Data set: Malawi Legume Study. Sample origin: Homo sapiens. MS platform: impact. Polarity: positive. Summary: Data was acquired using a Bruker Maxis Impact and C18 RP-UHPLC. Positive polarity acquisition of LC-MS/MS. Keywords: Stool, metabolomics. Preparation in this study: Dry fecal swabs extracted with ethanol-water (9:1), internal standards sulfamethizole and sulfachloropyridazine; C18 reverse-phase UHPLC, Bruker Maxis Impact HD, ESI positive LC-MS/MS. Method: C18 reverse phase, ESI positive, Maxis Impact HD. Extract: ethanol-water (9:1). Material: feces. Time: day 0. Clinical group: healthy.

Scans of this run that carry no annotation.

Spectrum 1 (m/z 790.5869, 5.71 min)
+++ 25-100%: 184.0744, 790.5883. ++ 5-25%: 117.0864, 168.0405, 185.0854, 426.3186, 744.1027, 750.9329, 782.2532, 787.6572.

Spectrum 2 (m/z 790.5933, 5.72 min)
+++ 25-100%: 168.0370, 184.0717, 787.6597, 788.6756, 790.5974. ++ 5-25%: 153.0829, 233.1741, 576.2663, 596.1941, 598.9319.

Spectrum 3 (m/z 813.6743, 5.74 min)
+++ 25-100%: 184.0727. ++ 5-25%: 127.0441, 265.2686, 308.2963, 381.2413, 683.9797, 690.9616, 768.1716, 769.0363, 810.6915.

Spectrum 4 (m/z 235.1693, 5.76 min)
+++ 25-100%: 179.1078, 235.1720. ++ 5-25%: 145.9724, 169.0778, 176.9779, 190.0111, 194.9922, 213.1399. + 0-5%: 141.0689, 189.1256.

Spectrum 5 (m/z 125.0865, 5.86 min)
+++ 25-100%: 84.9595, 125.0854. ++ 5-25%: 83.0592, 84.0473, 109.0340.

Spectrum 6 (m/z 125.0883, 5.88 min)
+++ 25-100%: 74.9392, 83.0608, 84.9614, 107.0590.

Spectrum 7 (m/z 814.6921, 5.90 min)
+++ 25-100%: 184.0744. ++ 5-25%: 156.1013, 484.5258, 533.1791, 553.5316, 559.0072, 596.9815, 717.9893, 729.1606, 814.7033.

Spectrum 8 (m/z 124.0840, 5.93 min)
+++ 25-100%: 124.0874. + 0-5%: 80.0497, 84.0543, 90.9398, 102.9683.

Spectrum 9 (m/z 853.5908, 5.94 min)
+++ 25-100%: 853.5876. ++ 5-25%: 117.0851, 135.1007, 173.0781, 184.0736, 606.9220, 756.4003, 766.7097, 787.4890, 850.6379.

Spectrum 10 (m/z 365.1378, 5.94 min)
+++ 25-100%: 365.1369. ++ 5-25%: 90.9735, 97.0631, 172.0489, 175.9652, 181.1155, 233.1192, 243.1001, 363.2143. + 0-5%: 165.0839.

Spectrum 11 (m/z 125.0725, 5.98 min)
+++ 25-100%: 125.0714. ++ 5-25%: 81.0334, 102.9703.

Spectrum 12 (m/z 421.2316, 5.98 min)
+++ 25-100%: 419.1822, 421.2377. ++ 5-25%: 120.9670, 146.9837, 251.2463, 261.0857, 263.1936, 266.9286, 321.1458, 374.9276.

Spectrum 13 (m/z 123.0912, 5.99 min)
+++ 25-100%: 90.9494, 97.0311.

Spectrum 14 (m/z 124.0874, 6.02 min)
+++ 25-100%: 124.0869. + 0-5%: 83.0601.

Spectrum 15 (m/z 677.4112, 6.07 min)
+++ 25-100%: 184.0753, 677.4063. ++ 5-25%: 294.2736, 366.1388, 538.5193, 539.5209, 598.8478, 631.4016, 674.4783, 675.3517.

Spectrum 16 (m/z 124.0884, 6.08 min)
+++ 25-100%: 124.0871. ++ 5-25%: 83.0537, 84.0464. + 0-5%: 80.0499, 82.9820, 84.9572, 108.0435, 116.9718.

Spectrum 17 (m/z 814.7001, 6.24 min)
+++ 25-100%: 184.0740. ++ 5-25%: 185.0741, 186.0847, 343.2568, 458.8442, 590.9818. + 0-5%: 124.9959, 300.9544, 331.1148, 599.6440.

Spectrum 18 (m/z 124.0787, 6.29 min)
+++ 25-100%: 124.0865. ++ 5-25%: 123.0936. + 0-5%: 124.2249.

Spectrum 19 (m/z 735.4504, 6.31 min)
+++ 25-100%: 735.4502. ++ 5-25%: 144.0654, 184.0675, 252.0468, 301.9603, 510.7844, 689.4572, 690.4593, 693.3452, 732.5273.

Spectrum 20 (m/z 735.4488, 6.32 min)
+++ 25-100%: 735.4490. ++ 5-25%: 184.0715, 454.9267, 455.1215, 494.2851, 495.4179, 631.4033, 732.5417, 733.5406, 733.6191.

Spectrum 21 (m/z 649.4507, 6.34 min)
+++ 25-100%: 337.1057, 649.4469. ++ 5-25%: 98.9761, 171.0135, 207.0023, 225.0154, 281.0409, 317.0685, 616.0590, 647.3181.

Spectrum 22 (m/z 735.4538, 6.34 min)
+++ 25-100%: 184.0756, 735.4454. ++ 5-25%: 195.9729, 227.0790, 256.9839, 433.1809, 504.7846, 538.5255, 689.4493, 732.5549.

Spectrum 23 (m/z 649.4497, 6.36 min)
+++ 25-100%: 649.4559. ++ 5-25%: 127.0414, 220.0283, 268.8956, 285.3041, 291.9876, 317.0663, 337.1023, 341.6539, 510.4541.

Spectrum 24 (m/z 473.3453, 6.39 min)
+++ 25-100%: 473.3467. ++ 5-25%: 231.1711, 272.7921, 343.2284. + 0-5%: 158.0659, 167.0156, 346.2510, 353.1924, 388.1987, 410.8560.

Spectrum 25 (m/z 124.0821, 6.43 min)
+++ 25-100%: 83.0425, 83.0613, 84.0805, 94.0641.

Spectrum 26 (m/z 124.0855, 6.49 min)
+++ 25-100%: 124.0870. + 0-5%: 82.0271, 83.0584, 102.9438, 107.0610, 110.0124, 114.0766.

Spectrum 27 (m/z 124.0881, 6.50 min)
+++ 25-100%: 124.0879. + 0-5%: 95.0445.

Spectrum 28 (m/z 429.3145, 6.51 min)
+++ 25-100%: 429.3206. ++ 5-25%: 89.0632, 101.0704, 135.1172, 232.9250, 247.0699, 281.0087, 309.1689, 391.2182, 427.1676.

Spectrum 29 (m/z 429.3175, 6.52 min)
+++ 25-100%: 429.3222. ++ 5-25%: 83.0164, 120.9830, 181.1343, 197.0186, 220.0283, 359.2085, 423.4758, 423.8033, 427.2308.

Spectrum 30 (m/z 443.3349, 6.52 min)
+++ 25-100%: 443.3349. ++ 5-25%: 167.0445, 172.9816, 249.1034, 264.2722, 331.2136, 396.4853, 404.9585, 423.8300, 441.2652.

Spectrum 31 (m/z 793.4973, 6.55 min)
+++ 25-100%: 793.4920. ++ 5-25%: 133.0899, 184.0773, 475.2458, 601.4129, 627.3325, 732.9277, 747.4914, 789.5471. + 0-5%: 530.8968.

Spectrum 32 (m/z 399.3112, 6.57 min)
+++ 25-100%: 399.3123. ++ 5-25%: 85.0283, 148.9305, 156.0752, 158.9484, 189.1549, 321.0249, 336.0367, 397.1835, 397.2867.

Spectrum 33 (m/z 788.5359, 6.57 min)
+++ 25-100%: 184.0737. ++ 5-25%: 87.0440, 124.9993, 168.0389, 185.0773, 788.5392. + 0-5%: 195.9583, 444.2465, 678.2419, 785.5640.

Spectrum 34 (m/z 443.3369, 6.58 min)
+++ 25-100%: 443.3369. ++ 5-25%: 121.0643, 171.0299, 190.9257, 259.0393, 287.0941, 320.6887, 332.9558, 341.1090, 368.2610.

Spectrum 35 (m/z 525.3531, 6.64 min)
+++ 25-100%: 88.0372, 341.3041, 342.3167, 525.3475. ++ 5-25%: 327.2065, 339.2906, 354.2830, 355.3173, 421.2937, 509.4008.

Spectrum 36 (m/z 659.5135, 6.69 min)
+++ 25-100%: 89.0615, 133.0872, 175.0991, 459.2738, 522.5267, 659.5056. ++ 5-25%: 134.9991, 271.2649, 354.1185, 415.2626.

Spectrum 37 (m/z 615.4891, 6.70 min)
+++ 25-100%: 133.0870, 283.1788, 415.2556, 416.2661, 475.9876, 597.4645, 615.4849. ++ 5-25%: 243.9447, 478.1230, 525.9763.

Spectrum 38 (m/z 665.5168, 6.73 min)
+++ 25-100%: 524.5081, 525.5091, 663.4676. ++ 5-25%: 131.0885, 138.0551, 478.2021, 523.4777, 524.4478, 663.4108, 665.5084.

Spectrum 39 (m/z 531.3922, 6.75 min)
+++ 25-100%: 531.3871. ++ 5-25%: 155.0097, 239.0683, 299.9249, 306.9617, 366.1451, 386.9351, 422.2232, 431.2584. + 0-5%: 128.9546.

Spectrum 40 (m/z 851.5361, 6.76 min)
+++ 25-100%: 805.5394, 851.5428. ++ 5-25%: 257.9499, 268.0531, 303.9416, 464.2859, 806.5126, 847.4303, 847.5623, 848.5796.

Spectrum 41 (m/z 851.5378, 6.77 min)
+++ 25-100%: 851.5335. ++ 5-25%: 87.0419, 184.0787, 218.1510, 265.0089, 266.1838, 805.5437, 836.9073, 847.5939, 848.5875.

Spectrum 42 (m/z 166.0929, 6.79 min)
+++ 25-100%: 124.0871. ++ 5-25%: 84.9605, 107.0630, 121.0905, 123.0912, 125.0697, 125.0853, 125.9867, 147.0474.

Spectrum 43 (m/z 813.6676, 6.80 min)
+++ 25-100%: 184.0733. ++ 5-25%: 124.9990, 185.0765. + 0-5%: 553.5664, 810.6319.

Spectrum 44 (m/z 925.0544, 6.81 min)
+++ 25-100%: 186.0747, 204.0884, 264.2711, 350.1571, 366.1376, 921.9958. ++ 5-25%: 138.0593, 168.0633, 252.2630, 646.6136.

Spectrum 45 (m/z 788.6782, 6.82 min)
+++ 25-100%: 184.0743. ++ 5-25%: 125.0014, 151.0126, 185.0737. + 0-5%: 75.0428, 87.0949.

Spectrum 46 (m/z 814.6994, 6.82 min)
+++ 25-100%: 184.0746. ++ 5-25%: 204.0836.

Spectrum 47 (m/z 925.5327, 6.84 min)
+++ 25-100%: 168.0710, 204.0893, 264.2715, 366.1446. ++ 5-25%: 126.0552, 350.1466, 646.6130, 647.6218, 715.2778, 922.0142.

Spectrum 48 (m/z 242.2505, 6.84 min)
+++ 25-100%: 242.2496. ++ 5-25%: 80.9478, 85.1032, 116.9757, 137.0656, 185.0525, 212.2209, 226.1938, 226.2301, 237.0010.

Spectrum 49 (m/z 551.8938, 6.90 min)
+++ 25-100%: 175.1276, 184.0809, 186.1317, 223.9451, 227.0091, 273.1746, 393.1309, 423.3154, 546.2869, 549.2919.

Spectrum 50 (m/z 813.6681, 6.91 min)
+++ 25-100%: 184.0747. ++ 5-25%: 185.0802. + 0-5%: 104.1077, 204.0903, 552.5261.

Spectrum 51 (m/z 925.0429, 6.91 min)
+++ 25-100%: 138.0571, 144.0676, 186.0774, 204.0887, 264.2709, 366.1388, 512.2077, 646.6227. ++ 5-25%: 282.2794, 350.1458.

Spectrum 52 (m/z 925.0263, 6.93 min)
+++ 25-100%: 144.0658, 186.0761, 204.0885, 264.2730, 350.1414, 366.1452, 512.1994, 922.0167. ++ 5-25%: 126.0546, 528.1940.

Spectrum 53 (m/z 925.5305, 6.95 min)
+++ 25-100%: 204.0872. ++ 5-25%: 126.0549, 168.0676, 186.0747, 211.9752, 264.2704, 350.1454, 351.1504, 628.6028, 922.0079.

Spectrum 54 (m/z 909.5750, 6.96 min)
+++ 25-100%: 204.0888, 909.5833. ++ 5-25%: 88.0483, 126.0549, 186.0785, 317.0656, 350.1455, 620.5996, 861.3261, 905.6309.

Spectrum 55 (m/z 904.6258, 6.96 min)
+++ 25-100%: 264.2743, 904.6255. ++ 5-25%: 87.0419, 152.0071, 169.0021, 204.0898, 226.9521, 263.2167, 540.8025, 863.5915.

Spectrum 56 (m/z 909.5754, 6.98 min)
+++ 25-100%: 204.0899, 909.5821. ++ 5-25%: 126.0565, 138.0566, 186.0793, 264.2651, 366.1399, 602.5893, 620.6037, 905.6284.

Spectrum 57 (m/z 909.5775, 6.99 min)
+++ 25-100%: 204.0886, 909.5782. ++ 5-25%: 138.0567, 186.0926, 264.2694, 366.1384, 512.2036, 805.5570, 863.5781, 905.6283.

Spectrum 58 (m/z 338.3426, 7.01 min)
+++ 25-100%: 80.9462, 121.1014, 133.1088, 135.0072, 177.1629, 179.9405, 251.1665, 321.3228, 336.2088, 338.3392.

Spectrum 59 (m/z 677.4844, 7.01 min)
+++ 25-100%: 184.0751, 538.5237, 539.5276, 677.4886. ++ 5-25%: 216.9379, 270.2827, 294.2798, 536.5396, 539.4791, 675.5450.

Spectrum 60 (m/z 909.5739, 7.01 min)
+++ 25-100%: 186.0752, 204.0861, 264.2692, 909.5772. ++ 5-25%: 126.0545, 138.0533, 317.0963, 366.1550, 512.2157, 622.6058.
